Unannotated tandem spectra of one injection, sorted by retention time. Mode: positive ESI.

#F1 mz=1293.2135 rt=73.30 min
- > 33 %: 577.6720 709.7664 1041.9290 1042.9604 1276.3550 1277.5897
- 8–33 %: 707.9324 741.8929 1040.9554 1235.5261

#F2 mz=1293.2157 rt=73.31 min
- > 33 %: 1042.0281 1275.4518
- 8–33 %: 353.0057 914.2672 1020.1971 1205.5323 1224.2675 1249.8085 1254.8895 1276.5323

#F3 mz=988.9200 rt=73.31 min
- > 33 %: 604.6793 687.7825 688.7855 689.7814 972.0863
- 8–33 %: 603.6829 605.6715 632.6949 660.7621 971.0515

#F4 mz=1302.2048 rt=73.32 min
- > 33 %: 637.7699 638.9666 665.8071 1267.5797 1285.6641
- 8–33 %: 579.8800 668.0944 679.7671 1161.9835 1284.5392

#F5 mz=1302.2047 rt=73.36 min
- > 33 %: 636.8627 637.8768 638.9030 664.9385 665.9547 666.8883
- 8–33 %: 1284.6523
- ≤ 8 %: 667.7930 1143.9697 1201.3120

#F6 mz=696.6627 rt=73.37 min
- > 33 %: 369.4503 370.3957 679.0687
- 8–33 %: 549.8214 608.9600 638.0661 678.2704 679.9016 680.7640
- ≤ 8 %: 620.6907

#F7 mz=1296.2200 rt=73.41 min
- > 33 %: 695.6809 708.4200 734.7700 735.8711 976.4982 1041.9039 1044.1094 1235.6129 1236.3668 1278.5182

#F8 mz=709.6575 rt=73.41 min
- > 33 %: 520.7626 664.5137 690.9884 691.8270 692.6537
- 8–33 %: 579.8499 622.8877 673.5154 674.7474 700.7344

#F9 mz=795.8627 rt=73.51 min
- > 33 %: 664.7323
- 8–33 %: 132.1382 352.3934
- ≤ 8 %: 646.7216

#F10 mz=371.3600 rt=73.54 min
- > 33 %: 162.1439 204.2202 234.2794 244.2435 245.2470 258.2932 259.2570 260.3271 261.2883 289.3092

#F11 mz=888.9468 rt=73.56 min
- > 33 %: 871.1230 872.1263
- 8–33 %: 604.8085 854.0254
- ≤ 8 %: 548.7325 606.8110 775.8325 836.1204 853.1354 870.4154

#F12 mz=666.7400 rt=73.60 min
- > 33 %: 648.0223
- 8–33 %: 649.0236

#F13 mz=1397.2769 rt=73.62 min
- > 33 %: 794.9208 811.9147 819.0631 821.9376 836.9257 837.8896 1145.2048 1146.1156 1379.9713 1380.6687

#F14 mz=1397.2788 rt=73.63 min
- > 33 %: 783.0173 794.9038 810.9065 821.0697 821.8993 836.9811 1145.1040
- 8–33 %: 823.0570 1337.6025 1379.6283

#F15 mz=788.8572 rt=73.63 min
- > 33 %: 184.0732 788.8621
- ≤ 8 %: 95.0855 97.1011 109.1013 123.1167 124.9998 185.0770 284.2946

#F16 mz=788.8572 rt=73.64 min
- > 33 %: 184.0537 770.9713 771.9386
- 8–33 %: 284.3457 420.4792 552.6586 603.6779 728.7693 754.0471 770.0254

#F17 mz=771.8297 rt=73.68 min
- > 33 %: 753.9640
- 8–33 %: 421.4752 519.6830 547.7603 630.7921 687.8992
- ≤ 8 %: 505.5401 701.9386 716.0004 754.8469

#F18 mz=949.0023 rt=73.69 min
- > 33 %: 577.6975 578.6632 648.7542 649.7634 650.7571 675.7532 676.7629 678.7816 932.1317
- 8–33 %: 819.0592

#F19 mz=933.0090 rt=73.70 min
- > 33 %: 898.1443 915.0892 916.1266
- 8–33 %: 631.7242 633.7736 873.0380 880.1779
- ≤ 8 %: 605.8464 858.0098 874.9475

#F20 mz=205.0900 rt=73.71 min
- > 33 %: 123.1204 130.1416 162.1007 163.1439
- 8–33 %: 97.1229 136.1410 177.1096 201.8114

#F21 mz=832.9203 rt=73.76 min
- > 33 %: 832.9207
- 8–33 %: 520.5807 576.6439 590.6595 814.9099
- ≤ 8 %: 282.3152 296.3303 534.5976 548.6125 562.6286

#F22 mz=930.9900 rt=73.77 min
- > 33 %: 896.1382 913.0883 914.1199
- 8–33 %: 631.8339 673.8699 870.9825 895.0342
- ≤ 8 %: 603.7574 605.6847 873.1803

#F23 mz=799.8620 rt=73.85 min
- > 33 %: 782.0067
- 8–33 %: 547.5172 561.7855 603.8278 631.9178 645.8118 668.8816 673.9327 716.0215 729.9396

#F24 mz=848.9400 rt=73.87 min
- > 33 %: 591.9297 830.2878
- 8–33 %: 534.8595 535.8781 590.9510 831.2692

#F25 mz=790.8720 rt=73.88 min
- > 33 %: 592.8054 605.6407 772.9854 774.0303
- 8–33 %: 300.3444 534.7534
- ≤ 8 %: 535.7812 744.7921 755.9719 772.0349

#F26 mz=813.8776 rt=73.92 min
- > 33 %: 795.9960
- 8–33 %: 184.0103 561.7024 617.7596 645.8193 659.7736 673.8436 729.9369 743.8773 757.9449

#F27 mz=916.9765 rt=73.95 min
- > 33 %: 882.0986
- 8–33 %: 864.0992 899.2006 900.2261
- ≤ 8 %: 594.7679 650.9625

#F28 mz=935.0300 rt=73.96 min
- > 33 %: 917.1879
- 8–33 %: 899.2080 900.1536 918.2372
- ≤ 8 %: 879.9802 916.1704

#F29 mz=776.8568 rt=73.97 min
- > 33 %: 759.0002 759.9253
- 8–33 %: 300.3615
- ≤ 8 %: 296.3611 356.4389 758.2180

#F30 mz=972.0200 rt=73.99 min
- > 33 %: 95.0858 109.1009 118.9537 120.8797 123.1169 556.5031 571.9511 652.5084 876.9243 954.0114

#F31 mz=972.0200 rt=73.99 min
- > 33 %: 954.1995 955.1620
- 8–33 %: 688.7313 689.8509 936.2042 937.1857 953.2544
- ≤ 8 %: 603.7726 715.7861 913.1086

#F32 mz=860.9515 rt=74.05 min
- > 33 %: 843.0928 844.0728
- 8–33 %: 650.8976
- ≤ 8 %: 548.7103 576.9244 577.8344 800.9648 802.9507 826.1678 842.1935

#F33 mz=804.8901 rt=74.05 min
- > 33 %: 300.3257 804.8889
- 8–33 %: 282.3152 296.3307 786.8785
- ≤ 8 %: 272.2946 328.3569 356.3883

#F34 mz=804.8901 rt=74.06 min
- > 33 %: 300.3368 786.9990
- 8–33 %: 296.3192 787.9082
- ≤ 8 %: 282.2922 548.7041

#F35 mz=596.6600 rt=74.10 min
- > 33 %: 356.3888 357.3915 358.3952
- ≤ 8 %: 121.0322 129.8926 196.9263 202.1990 305.9470 372.1286 413.3522

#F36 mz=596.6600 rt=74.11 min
- > 33 %: 357.4367 358.4051

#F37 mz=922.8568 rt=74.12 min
- > 33 %: 649.7099 651.7858 663.8016 677.7706 806.0211 905.1095 906.0835
- 8–33 %: 623.7523 863.8707 904.2073

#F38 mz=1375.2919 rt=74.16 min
- > 33 %: 628.7828 791.8595 1013.3966 1053.1549 1110.6024 1134.5645 1259.8365 1312.5684 1343.5542 1358.7131

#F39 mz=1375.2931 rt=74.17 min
- > 33 %: 1356.5854 1357.6642 1358.7639
- 8–33 %: 516.4330 1121.4626 1257.7985 1287.6672 1299.6830 1317.7081 1331.5470

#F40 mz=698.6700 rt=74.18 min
- > 33 %: 370.4476 581.8633 680.7526 681.6904
- 8–33 %: 364.3698 553.7950 567.7800 580.6488 638.5873 662.8096

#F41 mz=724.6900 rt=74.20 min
- > 33 %: 370.3965 371.4223 706.7557 707.6571
- 8–33 %: 364.3871 390.2614 577.7042 648.7471 681.6548 705.8610

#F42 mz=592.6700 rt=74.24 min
- > 33 %: 592.6746
- ≤ 8 %: 338.3783

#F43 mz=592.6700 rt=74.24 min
- > 33 %: 592.8146
- 8–33 %: 591.9111

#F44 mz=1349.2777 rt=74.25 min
- > 33 %: 1330.6981 1331.6066
- 8–33 %: 1011.1533 1157.1786 1169.4246 1233.5638 1289.5933 1290.5553 1314.4202 1332.4545

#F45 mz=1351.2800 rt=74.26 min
- > 33 %: 764.7331 1291.4629 1321.4438 1332.5603 1333.5533
- 8–33 %: 1078.3612 1263.4227 1287.4041 1288.6932 1334.5359

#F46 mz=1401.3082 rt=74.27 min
- > 33 %: 895.0986 1060.4482 1267.5028 1341.6543 1366.3281 1382.7517 1383.7209
- 8–33 %: 1259.4095 1343.5443 1353.7056

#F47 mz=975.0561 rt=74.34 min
- > 33 %: 675.7449 940.2006 957.2235 958.1626
- 8–33 %: 651.7740 922.1445 956.5394
- ≤ 8 %: 701.7991 900.2332 939.3075

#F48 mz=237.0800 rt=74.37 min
- > 33 %: 116.9680 195.0360
- 8–33 %: 237.0830
- ≤ 8 %: 134.9785

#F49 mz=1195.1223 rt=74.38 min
- > 33 %: 1177.3322 1178.2689
- 8–33 %: 581.7810 1022.2003 1051.3992 1091.4186 1135.4198 1159.2262 1160.3694
- ≤ 8 %: 1167.6687

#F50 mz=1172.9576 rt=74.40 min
- > 33 %: 919.7915 920.8228 1155.3969
- 8–33 %: 668.4654 940.2650 1117.3242 1127.6439 1154.6726
- ≤ 8 %: 820.9410 986.8182

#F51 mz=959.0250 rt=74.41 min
- > 33 %: 924.1482
- 8–33 %: 906.1205 941.1970 942.1449
- ≤ 8 %: 885.2094 923.4956 940.3549

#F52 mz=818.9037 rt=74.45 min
- > 33 %: 801.0607 802.0195
- 8–33 %: 300.3173 562.7556 633.7219
- ≤ 8 %: 184.0991 506.8535 534.7717 580.7041 773.0812

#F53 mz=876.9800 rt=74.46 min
- > 33 %: 858.3234
- 8–33 %: 562.8883 563.8804 591.9269 619.9558 859.2841
- ≤ 8 %: 590.9283 618.9551 648.0208

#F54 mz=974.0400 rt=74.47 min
- > 33 %: 120.9011 123.1153 189.0891 217.1212 323.3294 440.1091 565.1036 603.8474 650.7169 757.5431

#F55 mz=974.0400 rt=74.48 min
- > 33 %: 939.1591 956.2463 957.1405
- 8–33 %: 650.8616 914.2351 938.0967 955.2395
- ≤ 8 %: 913.4335 916.0217 927.2699

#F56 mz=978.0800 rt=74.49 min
- > 33 %: 960.2552
- 8–33 %: 942.3094 943.3197
- ≤ 8 %: 847.2125 921.9427 923.0343 959.3678 961.1940

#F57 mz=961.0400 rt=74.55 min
- > 33 %: 926.1078 944.1451
- 8–33 %: 908.1674 943.3568

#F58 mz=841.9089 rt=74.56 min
- > 33 %: 824.0016
- 8–33 %: 184.0507 617.8413 659.8141 673.8916 715.9456 730.0377 772.0853 786.0149 824.9512

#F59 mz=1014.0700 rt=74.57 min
- > 33 %: 996.2135 997.1705
- 8–33 %: 940.1162 954.2838 978.2743 979.2249
- ≤ 8 %: 956.1766 958.1448 972.2571 980.4493

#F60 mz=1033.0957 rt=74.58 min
- > 33 %: 184.0730
- ≤ 8 %: 123.1162 160.0416 204.1039 229.0094 313.9977 412.0159 675.1454

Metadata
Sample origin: Homo sapiens
Instrument: LTQ Orbitrap Velos
Material: primary human airway epithelial cells
Method: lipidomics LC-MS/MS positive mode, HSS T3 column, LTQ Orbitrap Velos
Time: 0 h
Treatment: icMERS-CoV infection
Data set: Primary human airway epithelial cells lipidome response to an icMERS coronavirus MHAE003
